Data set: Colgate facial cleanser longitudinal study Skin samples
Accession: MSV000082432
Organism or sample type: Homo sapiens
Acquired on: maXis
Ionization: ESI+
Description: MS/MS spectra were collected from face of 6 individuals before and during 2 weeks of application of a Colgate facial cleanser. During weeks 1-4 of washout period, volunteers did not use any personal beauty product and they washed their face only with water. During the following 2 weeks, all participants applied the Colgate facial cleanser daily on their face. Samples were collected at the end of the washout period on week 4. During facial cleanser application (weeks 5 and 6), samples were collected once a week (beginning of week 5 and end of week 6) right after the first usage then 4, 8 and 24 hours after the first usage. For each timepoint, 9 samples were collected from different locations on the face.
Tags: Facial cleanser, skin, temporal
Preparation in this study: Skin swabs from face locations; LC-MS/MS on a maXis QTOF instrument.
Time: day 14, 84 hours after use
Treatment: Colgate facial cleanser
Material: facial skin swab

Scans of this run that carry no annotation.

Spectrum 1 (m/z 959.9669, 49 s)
strong (>30%): 959.969
medium (5-30%): 186.923 247.927 553.150 655.971 702.586 790.993 825.965 828.830 902.048 941.023 949.918 957.952 958.010

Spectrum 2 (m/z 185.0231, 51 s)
strong (>30%): 143.995 162.006 163.001 180.018
medium (5-30%): 101.947 116.000 116.968 124.039 125.982 132.974 170.053 171.074 173.989 177.003

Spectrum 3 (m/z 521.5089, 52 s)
strong (>30%): 95.010 228.908 234.930 312.190 317.941 321.929 342.914 433.940 458.149 476.064 498.493 498.995 507.490 508.032

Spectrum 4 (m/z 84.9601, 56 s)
strong (>30%): 84.960
medium (5-30%): 84.041

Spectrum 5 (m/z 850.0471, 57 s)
strong (>30%): 807.996 850.038
medium (5-30%): 236.954 245.935 247.930 319.935 322.206 462.001 563.950 655.984 675.991 676.973 809.024 810.015

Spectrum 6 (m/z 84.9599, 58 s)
strong (>30%): 84.959
medium (5-30%): 84.082 85.085

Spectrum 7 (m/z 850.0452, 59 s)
strong (>30%): 807.994 809.008 850.039
medium (5-30%): 279.156 315.990 319.922 324.934 370.974 431.936 563.963 583.967 655.971 656.973 675.977

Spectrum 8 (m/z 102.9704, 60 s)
strong (>30%): 84.960 89.029
medium (5-30%): 88.025 91.026 101.030 102.971

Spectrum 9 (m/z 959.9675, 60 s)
strong (>30%): 959.966
medium (5-30%): 224.970 229.928 238.958 292.960 453.946 463.019 475.099 548.961 672.997 713.981 827.975 949.971 957.981

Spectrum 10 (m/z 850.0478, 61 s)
strong (>30%): 808.004 850.052
medium (5-30%): 297.934 299.936 312.204 339.934 431.954 451.957 543.959 561.190 675.982 676.000 676.984 808.997

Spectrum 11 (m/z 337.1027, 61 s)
strong (>30%): 311.187 329.197
medium (5-30%): 150.012 171.131 213.042 217.075 221.032 249.164 295.147 305.219 313.149 317.191 331.209 333.214

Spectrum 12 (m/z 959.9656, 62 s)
strong (>30%): 959.956
medium (5-30%): 185.016 189.026 298.020 311.172 311.219 321.930 451.908 453.961 545.943 789.983 901.998 941.445 957.994

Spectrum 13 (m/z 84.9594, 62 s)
strong (>30%): 84.960
medium (5-30%): 83.970 84.045
weak (<5%): 85.172

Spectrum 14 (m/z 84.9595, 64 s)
strong (>30%): 84.960

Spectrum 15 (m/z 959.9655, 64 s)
strong (>30%): 959.955
medium (5-30%): 415.130 424.463 451.494 452.936 509.903 545.955 566.959 601.944 677.983 714.979 884.853 901.992 957.997

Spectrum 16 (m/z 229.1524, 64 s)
strong (>30%): 103.080 109.105 116.070 170.966 181.015 181.049 204.058 221.018 224.926 227.102
medium (5-30%): 191.182 207.016 213.124

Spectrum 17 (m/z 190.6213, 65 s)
strong (>30%): 84.962 143.997 162.004 167.962
medium (5-30%): 105.964 120.985 125.993 127.141 146.101 149.132 153.950 169.049 178.167

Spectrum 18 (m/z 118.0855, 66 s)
strong (>30%): 118.087
medium (5-30%): 118.054

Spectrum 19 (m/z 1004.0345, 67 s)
strong (>30%): 943.993
medium (5-30%): 84.078 263.908 283.963 789.992 944.990
weak (<5%): 260.865 411.289 525.913 621.946 677.980 734.002 810.964 924.005

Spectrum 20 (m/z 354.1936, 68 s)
strong (>30%): 303.181 326.196
medium (5-30%): 203.055 217.039 267.161 283.235 285.166 304.188 306.179 311.186 332.182 332.219 343.214 345.232

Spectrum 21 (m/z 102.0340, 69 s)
strong (>30%): 79.019 84.959 97.026
medium (5-30%): 88.023

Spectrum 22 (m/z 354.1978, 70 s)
strong (>30%): 285.173 303.183
medium (5-30%): 180.037 249.177 267.157 301.171 311.185 321.196 325.202 326.197 328.244 329.152 331.181 331.220

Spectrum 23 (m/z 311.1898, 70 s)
strong (>30%): 293.186 303.188 311.192
medium (5-30%): 86.101 159.030 234.929 241.113 246.232 264.241 277.136 283.162 289.166 303.085 304.188

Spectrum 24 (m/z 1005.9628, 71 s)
strong (>30%): 943.998 1005.965
medium (5-30%): 83.020 161.083 193.070 277.936 397.919 424.474 621.920 699.210 789.996 802.510 922.037 944.993

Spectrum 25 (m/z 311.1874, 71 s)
strong (>30%): 283.157 303.183 311.188
medium (5-30%): 217.067 247.220 261.068 271.253 284.165 284.891 293.174 294.186 295.144 309.134 309.177

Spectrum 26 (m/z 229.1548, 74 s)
strong (>30%): 97.992 116.068 118.000 119.080 158.090 173.145 192.178 198.137 211.910 213.073 217.066 224.009
medium (5-30%): 180.901 221.225

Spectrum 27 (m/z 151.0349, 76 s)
strong (>30%): 146.031
medium (5-30%): 105.961 110.008 112.006 125.012 128.021 146.997
weak (<5%): 121.033

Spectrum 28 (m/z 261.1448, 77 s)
strong (>30%): 198.127 261.141
medium (5-30%): 132.101 159.087 187.063 189.116 195.057 195.965 217.079 226.098 234.059 237.088 243.897 259.150

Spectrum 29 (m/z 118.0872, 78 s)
strong (>30%): 118.090
medium (5-30%): 100.025

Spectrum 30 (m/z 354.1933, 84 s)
strong (>30%): 303.186 343.218
medium (5-30%): 266.813 267.153 285.168 287.185 302.180 304.093 327.212 329.195 332.915 349.227 352.201 354.196

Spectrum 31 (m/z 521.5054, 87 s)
strong (>30%): 211.940 216.948 229.922 303.086 321.928 341.940 424.463 431.948 453.963 480.492 498.495 499.012 507.499 510.002

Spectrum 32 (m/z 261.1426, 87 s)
strong (>30%): 132.101 261.142
medium (5-30%): 162.918 191.057 199.119 206.069 214.063 241.117 245.120
weak (<5%): 137.968

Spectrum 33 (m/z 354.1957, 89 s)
strong (>30%): 285.171 303.188 311.191
medium (5-30%): 177.090 183.109 183.135 250.934 285.095 303.076 328.184 331.182 331.215 333.186 346.183

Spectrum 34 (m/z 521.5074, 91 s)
strong (>30%): 316.190 400.958 413.926 498.493
medium (5-30%): 170.967 206.990 210.961 239.132 312.958 433.951 498.952 507.495 508.515 519.398

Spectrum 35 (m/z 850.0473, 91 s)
strong (>30%): 807.999 850.052
medium (5-30%): 250.912 287.997 319.931 324.924 359.947 451.952 543.969 577.378 655.970 675.976 809.002 809.987

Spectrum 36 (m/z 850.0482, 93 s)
strong (>30%): 808.001
medium (5-30%): 236.957 320.923 523.963 563.963 676.005 808.993 850.047
weak (<5%): 481.996 543.949

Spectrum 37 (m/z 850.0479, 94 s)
strong (>30%): 808.000 850.049
medium (5-30%): 235.978 340.913 431.942 451.959 471.950 543.959 563.960 583.975 675.980 695.992 803.039 808.993

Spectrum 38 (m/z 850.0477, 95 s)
strong (>30%): 675.983 807.995 850.049
medium (5-30%): 236.963 245.941 360.961 439.988 451.953 471.957 543.958 563.966 564.963 602.348 808.997

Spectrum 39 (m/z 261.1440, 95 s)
strong (>30%): 132.101 193.003 261.140
medium (5-30%): 99.989 130.048 165.987 199.123 205.044 217.071 243.117 243.229 245.102 248.988
weak (<5%): 238.129

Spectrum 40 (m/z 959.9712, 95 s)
strong (>30%): 957.975 959.964
medium (5-30%): 339.931 342.915 433.935 434.107 454.945 480.486 657.983 677.965 680.932 682.980 767.978 790.988

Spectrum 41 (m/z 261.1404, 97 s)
strong (>30%): 132.099 261.142
medium (5-30%): 130.051 169.076 211.020 231.084 232.011 235.144 237.025 245.091 245.120 255.130
weak (<5%): 202.183 229.138

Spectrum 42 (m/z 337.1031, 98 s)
strong (>30%): 337.102
medium (5-30%): 118.069 136.009 265.084 291.077 311.190 329.199 335.151
weak (<5%): 160.979 279.242 295.185 305.204 311.125 312.199

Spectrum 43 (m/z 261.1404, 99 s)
strong (>30%): 261.141
medium (5-30%): 86.097 151.042 156.952 169.084 187.021 201.028 227.018 227.131 235.142 244.105 245.094

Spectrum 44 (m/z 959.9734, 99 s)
strong (>30%): 959.972
medium (5-30%): 199.986 306.861 313.827 411.935 424.744 435.257 469.918 565.948 678.975 769.381 902.003 941.026 957.986

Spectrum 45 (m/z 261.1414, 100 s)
strong (>30%): 132.103 261.141
medium (5-30%): 130.053 157.032 179.109 180.953 188.135 197.043 198.115 205.165 215.056 239.042 244.121 259.114

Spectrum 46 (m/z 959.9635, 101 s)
strong (>30%): 677.972 958.001 959.960
medium (5-30%): 95.012 229.922 250.913 433.470 450.974 480.484 499.524 565.984 591.113 789.968 902.012

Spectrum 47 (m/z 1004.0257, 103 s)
strong (>30%): 943.983
medium (5-30%): 321.928 331.219 395.130 485.571 510.007 545.951 591.033 656.327 902.019 922.022 945.018 945.985 946.531

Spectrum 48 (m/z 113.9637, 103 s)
strong (>30%): 113.067 114.097
medium (5-30%): 113.986

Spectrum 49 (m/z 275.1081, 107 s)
strong (>30%): 275.108
medium (5-30%): 137.016 170.196 205.094 206.982 209.066 229.995 231.994 241.009 257.100 259.142 273.142

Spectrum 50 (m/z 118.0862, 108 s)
strong (>30%): 118.086

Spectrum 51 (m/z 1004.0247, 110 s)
strong (>30%): 943.990
medium (5-30%): 283.151 285.180 287.128 301.085 308.067 309.044 343.891 377.912 458.052 621.911 914.552 922.023 944.997

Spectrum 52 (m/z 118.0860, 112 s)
strong (>30%): 118.085
weak (<5%): 106.015

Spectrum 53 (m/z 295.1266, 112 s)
strong (>30%): 97.102 104.071 120.084 125.096 136.077 166.088 182.081 208.980 217.078 233.068 249.162 263.086 272.943 273.136

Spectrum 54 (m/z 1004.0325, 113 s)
strong (>30%): 943.997
medium (5-30%): 86.908 330.965 344.987 390.272 420.966 521.086 613.099 613.907 615.245 774.530 790.973 831.199 944.989

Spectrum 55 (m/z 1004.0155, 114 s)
strong (>30%): 943.984
medium (5-30%): 311.903 442.031 461.949 477.032 525.949 588.721 632.664 647.365 789.992 944.064 945.020 946.004 961.344

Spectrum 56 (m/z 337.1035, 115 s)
strong (>30%): 337.105
medium (5-30%): 261.028 289.164 292.913 293.173 295.878 311.187 329.193 331.209 335.205
weak (<5%): 109.057 216.929 243.223 313.202

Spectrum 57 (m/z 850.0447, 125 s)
strong (>30%): 807.999
medium (5-30%): 185.943 234.966 248.913 357.962 451.938 563.960 655.974 675.969 809.002 850.049
weak (<5%): 246.934 303.197 676.991

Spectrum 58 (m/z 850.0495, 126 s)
strong (>30%): 808.000 850.040
medium (5-30%): 227.932 299.927 543.968 583.974 655.992 675.981 808.998 810.005
weak (<5%): 175.990 562.183 676.970 715.165

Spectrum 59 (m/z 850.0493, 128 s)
strong (>30%): 808.004
medium (5-30%): 245.936 319.946 348.970 431.949 563.964 675.973 809.022 850.056
weak (<5%): 228.921 267.132 462.010 583.974 676.992

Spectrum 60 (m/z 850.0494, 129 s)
strong (>30%): 808.004
medium (5-30%): 248.919 319.932 411.943 451.950 563.962 675.985 809.002 850.039
weak (<5%): 299.924 311.186 355.151 379.030 655.971
